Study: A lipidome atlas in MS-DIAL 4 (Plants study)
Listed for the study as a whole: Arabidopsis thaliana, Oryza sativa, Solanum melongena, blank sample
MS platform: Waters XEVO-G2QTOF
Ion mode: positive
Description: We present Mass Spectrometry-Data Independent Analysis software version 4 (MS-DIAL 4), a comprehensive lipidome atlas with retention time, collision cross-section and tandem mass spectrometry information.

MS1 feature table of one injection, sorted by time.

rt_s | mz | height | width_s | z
280 | 829.578 | 9.8e2 | 7 | -
280 | 446.371 | 7.6e2 | 18 | -
280 | 167.036 | 5.2e2 | 51 | -
280 | 688.546 | 4.4e2 | 12 | -
282 | 512.480 | 2.1e3 | 10 | -
282 | 582.507 | 1.9e3 | 10 | -
282 | 423.453 | 1.6e3 | 10 | -
282 | 472.437 | 1.3e3 | 14 | -
282 | 816.568 | 9.2e2 | 22 | -
282 | 1532.152 | 8.8e2 | 14 | -
282 | 817.631 | 7.9e2 | 12 | -
282 | 121.124 | 6.4e2 | 54 | -
282 | 797.539 | 3.2e2 | 8 | -
284 | 870.673 | 2.2e3 | 16 | 1
284 | 147.934 | 1.5e3 | 12 | -
284 | 966.578 | 9.3e2 | 14 | -
284 | 714.520 | 6.9e2 | 18 | -
284 | 792.542 | 6.9e2 | 10 | -
284 | 450.345 | 4.6e2 | 16 | -
284 | 405.443 | 4.0e2 | 12 | -
286 | 551.416 | 9.6e2 | 16 | -
286 | 664.599 | 7.5e2 | 18 | -
286 | 764.527 | 7.5e2 | 18 | -
286 | 784.663 | 7.5e2 | 9 | -
286 | 717.528 | 6.5e2 | 16 | -
288 | 803.630 | 1.9e3 | 16 | -
288 | 562.514 | 1.3e3 | 12 | -
288 | 473.436 | 5.8e2 | 20 | -
289 | 622.537 | 2.8e3 | 10 | -
289 | 651.569 | 2.6e3 | 8 | -
289 | 313.273 | 2.6e3 | 9 | -
289 | 714.506 | 1.7e3 | 31 | -
289 | 679.570 | 1.3e3 | 10 | -
289 | 799.597 | 7.5e2 | 11 | -
291 | 748.627 | 1.1e3 | 7 | -
291 | 190.961 | 8.3e2 | 22 | -
291 | 766.630 | 6.2e2 | 15 | -
291 | 901.537 | 5.5e2 | 14 | -
293 | 423.454 | 1.8e3 | 8 | -
293 | 648.561 | 1.3e3 | 9 | -
293 | 747.606 | 1.1e3 | 7 | -
293 | 430.379 | 9.8e2 | 12 | -
293 | 746.576 | 9.4e2 | 11 | -
293 | 704.583 | 7.5e2 | 8 | 1
293 | 656.480 | 5.0e2 | 9 | -
293 | 808.546 | 3.5e2 | 12 | -
296 | 896.681 | 2.2e3 | 11 | -
296 | 761.619 | 2.2e3 | 5 | -
296 | 550.420 | 1.7e3 | 12 | -
296 | 449.340 | 9.1e2 | 14 | -
296 | 439.454 | 8.5e2 | 12 | -
296 | 688.485 | 5.8e2 | 18 | -
298 | 822.649 | 1.6e3 | 11 | -
298 | 895.527 | 1.5e3 | 5 | 1
298 | 526.475 | 1.4e3 | 5 | -
298 | 121.120 | 4.9e2 | 32 | -
298 | 241.201 | 3.6e2 | 16 | -
299 | 949.585 | 2.4e3 | 8 | -
299 | 869.559 | 2.3e3 | 12 | 1
299 | 502.479 | 2.0e3 | 6 | -
299 | 800.660 | 1.9e3 | 6 | -
299 | 1052.615 | 1.3e3 | 6 | -
299 | 913.513 | 9.6e2 | 6 | -
299 | 798.642 | 7.2e2 | 20 | -
299 | 802.650 | 6.1e2 | 7 | -
300 | 887.566 | 2.1e3 | 26 | -
300 | 760.579 | 1.9e3 | 14 | -
300 | 844.605 | 1.4e3 | 10 | -
300 | 712.500 | 9.4e2 | 19 | -
301 | 392.290 | 2.3e3 | 32 | -
301 | 853.650 | 1.7e3 | 6 | 1
301 | 427.379 | 1.0e3 | 17 | -
301 | 171.150 | 9.5e2 | 58 | -
301 | 690.512 | 8.0e2 | 12 | -
301 | 149.024 | 1.3e3 | 61 | -
301 | 870.600 | 7.3e2 | 12 | -
301 | 897.685 | 6.4e2 | 6 | -
301 | 585.529 | 6.2e2 | 4 | -
301 | 597.470 | 5.5e2 | 12 | -
301 | 710.607 | 4.9e2 | 5 | -
301 | 801.608 | 4.9e2 | 3 | -
301 | 702.600 | 4.0e2 | 5 | -
301 | 977.643 | 3.5e2 | 7 | -
302 | 1015.750 | 2.1e3 | 3 | 1
302 | 791.644 | 1.3e3 | 2 | -
302 | 279.159 | 9.9e2 | 46 | -
302 | 845.694 | 9.9e2 | 4 | -
302 | 555.437 | 7.6e2 | 3 | -
302 | 813.624 | 7.3e2 | 8 | -
302 | 799.631 | 4.0e2 | 5 | -
302 | 871.697 | 3.3e2 | 2 | -
302 | 139.043 | 3.0e2 | 16 | -
302 | 666.601 | 2.1e3 | 4 | -
302 | 584.518 | 1.6e3 | 2 | -
302 | 999.719 | 9.9e2 | 4 | -
302 | 1186.803 | 7.4e2 | 2 | -
302 | 585.433 | 5.5e2 | 12 | -
302 | 114.091 | 3.8e2 | 12 | -
303 | 170.129 | 2.1e3 | 42 | -
303 | 824.643 | 4.7e2 | 6 | -
